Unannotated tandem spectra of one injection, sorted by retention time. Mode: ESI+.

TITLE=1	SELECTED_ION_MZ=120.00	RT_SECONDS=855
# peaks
[53.0389,222],
[55.0545,433],
[58.0654,389],
[59.0494,467],
[59.0732,270],
[65.0387,914],
[67.0544,472],
[79.0590,384],
[81.0773,280],
[91.0594,999]

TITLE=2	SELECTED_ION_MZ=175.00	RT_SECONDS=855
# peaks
[55.0546,248],
[63.0231,180],
[65.0387,539],
[83.0931,255],
[91.0594,223],
[119.0492,337],
[121.0285,389],
[149.0234,999],
[158.0965,571],
[163.0389,189]

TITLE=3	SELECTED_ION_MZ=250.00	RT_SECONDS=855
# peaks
[55.0545,360],
[65.0387,603],
[67.0544,319],
[79.0590,373],
[81.0772,367],
[91.0594,958],
[95.0535,290],
[95.0898,384],
[119.0492,999],
[149.0234,747]

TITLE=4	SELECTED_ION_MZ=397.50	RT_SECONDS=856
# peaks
[55.0545,74],
[59.0606,999],
[67.0544,77],
[79.0590,85],
[81.0772,78],
[91.0594,352],
[105.0711,62],
[113.0597,105],
[119.0492,611],
[120.0525,55]

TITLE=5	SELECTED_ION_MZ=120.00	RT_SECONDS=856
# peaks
[55.0546,378],
[58.0654,404],
[59.0494,395],
[59.0732,281],
[65.0387,759],
[67.0544,507],
[79.0591,379],
[81.0773,267],
[91.0594,999],
[118.0863,243]

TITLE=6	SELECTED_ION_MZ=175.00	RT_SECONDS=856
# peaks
[55.0545,296],
[65.0387,590],
[81.0772,197],
[83.0930,393],
[91.0594,311],
[119.0492,482],
[121.0284,407],
[149.0233,999],
[158.0964,759],
[164.0402,197]

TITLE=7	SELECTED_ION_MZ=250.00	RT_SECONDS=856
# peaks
[55.0545,339],
[65.0387,580],
[67.0543,300],
[79.0590,364],
[81.0772,356],
[91.0594,999],
[93.0741,302],
[95.0898,377],
[119.0492,953],
[149.0233,558]

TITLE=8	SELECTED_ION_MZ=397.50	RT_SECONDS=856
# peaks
[55.0545,70],
[59.0606,999],
[67.0543,76],
[79.0590,84],
[81.0772,72],
[91.0594,327],
[93.0741,57],
[105.0711,61],
[113.0597,95],
[119.0492,556]

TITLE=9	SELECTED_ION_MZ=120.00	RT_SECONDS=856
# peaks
[55.0546,434],
[58.0654,454],
[59.0494,423],
[59.0732,350],
[65.0387,653],
[67.0544,535],
[79.0590,414],
[81.0773,324],
[91.0594,999],
[118.0863,260]

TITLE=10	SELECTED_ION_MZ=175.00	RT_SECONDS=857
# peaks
[55.0546,454],
[65.0387,704],
[81.0773,273],
[83.0931,507],
[91.0594,447],
[105.0711,274],
[119.0492,610],
[121.0285,375],
[149.0234,999],
[158.0964,968]

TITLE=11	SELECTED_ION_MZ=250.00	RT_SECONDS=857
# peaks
[55.0545,366],
[65.0387,555],
[67.0544,336],
[79.0590,394],
[81.0773,394],
[91.0594,999],
[95.0899,397],
[107.0868,312],
[119.0492,825],
[149.0234,441]

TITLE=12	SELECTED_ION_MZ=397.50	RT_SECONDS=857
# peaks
[55.0545,74],
[59.0606,999],
[67.0544,78],
[79.0590,85],
[81.0773,74],
[91.0594,294],
[95.0898,53],
[105.0711,54],
[113.0597,70],
[119.0492,434]

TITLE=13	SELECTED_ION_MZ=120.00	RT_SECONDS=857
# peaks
[55.0546,437],
[58.0654,462],
[59.0494,434],
[59.0732,314],
[65.0387,624],
[67.0544,543],
[79.0591,441],
[81.0773,328],
[91.0594,999],
[118.0863,271]

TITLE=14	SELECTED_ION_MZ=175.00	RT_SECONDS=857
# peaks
[55.0545,650],
[65.0387,755],
[83.0930,717],
[91.0594,580],
[105.0711,357],
[107.0868,352],
[111.0441,350],
[119.0492,701],
[149.0234,824],
[158.0964,999]

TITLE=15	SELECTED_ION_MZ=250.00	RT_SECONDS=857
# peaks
[55.0545,372],
[65.0387,531],
[67.0544,343],
[79.0590,424],
[81.0772,428],
[91.0594,999],
[95.0898,456],
[107.0867,337],
[119.0492,779],
[121.1012,356]

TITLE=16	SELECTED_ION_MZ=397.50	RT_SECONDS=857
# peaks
[55.0545,70],
[59.0606,999],
[67.0544,80],
[79.0590,84],
[81.0773,76],
[91.0594,262],
[93.0741,53],
[105.0711,60],
[113.0597,69],
[119.0492,388]

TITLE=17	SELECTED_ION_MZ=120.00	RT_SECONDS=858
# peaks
[55.0545,517],
[58.0654,534],
[59.0494,458],
[59.0732,397],
[65.0387,599],
[67.0544,591],
[79.0590,484],
[81.0773,353],
[91.0594,999],
[118.0863,283]

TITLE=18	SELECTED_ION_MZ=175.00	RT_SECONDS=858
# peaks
[55.0545,607],
[65.0387,707],
[81.0772,337],
[83.0930,619],
[91.0594,536],
[105.0711,358],
[111.0441,333],
[119.0492,682],
[149.0233,682],
[158.0964,999]

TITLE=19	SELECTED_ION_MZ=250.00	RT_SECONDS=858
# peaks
[55.0545,390],
[65.0387,488],
[79.0590,470],
[81.0772,512],
[91.0594,999],
[95.0898,507],
[107.0868,383],
[109.1012,397],
[119.0492,697],
[121.1012,389]

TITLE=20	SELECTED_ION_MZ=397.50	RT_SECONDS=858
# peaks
[55.0545,71],
[59.0606,999],
[67.0543,75],
[79.0590,87],
[81.0772,71],
[91.0594,221],
[95.0898,49],
[105.0711,56],
[113.0597,61],
[119.0492,300]

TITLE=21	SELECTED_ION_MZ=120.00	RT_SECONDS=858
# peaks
[55.0545,561],
[58.0654,577],
[59.0494,594],
[59.0732,435],
[65.0387,590],
[67.0544,621],
[79.0590,483],
[81.0773,380],
[91.0594,999],
[118.0863,306]

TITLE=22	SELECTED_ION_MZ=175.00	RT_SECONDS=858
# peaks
[55.0545,740],
[65.0387,782],
[81.0772,404],
[83.0930,841],
[91.0594,639],
[100.1155,408],
[105.0711,435],
[119.0492,812],
[149.0233,661],
[158.0964,999]

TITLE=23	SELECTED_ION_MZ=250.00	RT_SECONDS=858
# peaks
[55.0545,459],
[65.0387,517],
[67.0543,399],
[79.0590,507],
[81.0772,548],
[91.0594,999],
[95.0898,530],
[107.0867,402],
[119.0492,555],
[121.1012,438]

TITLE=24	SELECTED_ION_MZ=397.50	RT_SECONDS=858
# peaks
[55.0545,65],
[59.0606,999],
[67.0544,72],
[79.0590,76],
[81.0773,67],
[91.0594,173],
[95.0898,49],
[105.0711,53],
[113.0597,60],
[119.0492,208]

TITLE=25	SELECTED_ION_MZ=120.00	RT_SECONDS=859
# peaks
[55.0546,560],
[58.0654,600],
[59.0494,699],
[59.0732,451],
[65.0387,617],
[67.0544,642],
[79.0590,531],
[81.0773,413],
[91.0594,999],
[105.0711,328]

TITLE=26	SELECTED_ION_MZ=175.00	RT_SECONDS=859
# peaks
[55.0545,763],
[65.0387,803],
[83.0930,915],
[91.0594,704],
[100.1155,437],
[105.0711,467],
[119.0492,883],
[119.0856,437],
[149.0233,666],
[158.0964,999]

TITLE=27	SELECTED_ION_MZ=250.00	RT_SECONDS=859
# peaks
[55.0545,403],
[65.0387,465],
[67.0543,385],
[79.0590,472],
[81.0772,479],
[91.0594,999],
[95.0898,490],
[119.0492,406],
[119.0856,405],
[121.1012,468]

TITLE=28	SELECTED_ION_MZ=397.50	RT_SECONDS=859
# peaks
[55.0545,69],
[59.0606,999],
[67.0544,77],
[79.0590,82],
[81.0773,71],
[91.0594,178],
[95.0899,55],
[105.0711,61],
[113.0597,62],
[119.0492,178]

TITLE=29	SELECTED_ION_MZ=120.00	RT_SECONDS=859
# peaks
[55.0545,549],
[58.0654,520],
[59.0494,571],
[59.0732,372],
[65.0387,554],
[67.0543,634],
[79.0590,522],
[81.0772,402],
[91.0594,999],
[100.0791,379]

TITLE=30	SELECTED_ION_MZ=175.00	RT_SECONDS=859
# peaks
[55.0546,873],
[65.0387,902],
[81.0773,488],
[83.0930,982],
[91.0594,796],
[100.1155,470],
[105.0711,477],
[119.0492,999],
[149.0234,763],
[158.0965,993]

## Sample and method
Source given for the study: Air samples (PM2.5)
Instrument: Q Exactive HF-X
Study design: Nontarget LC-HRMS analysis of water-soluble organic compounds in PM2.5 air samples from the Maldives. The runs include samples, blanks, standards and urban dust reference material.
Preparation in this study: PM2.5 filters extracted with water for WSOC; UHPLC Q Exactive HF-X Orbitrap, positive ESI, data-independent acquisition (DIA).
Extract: water (water-soluble organic compounds)
Material: PM2.5 air particulate
Project: MCOH LC-Orbitrap HRMS ESI+ WSOC Dataset
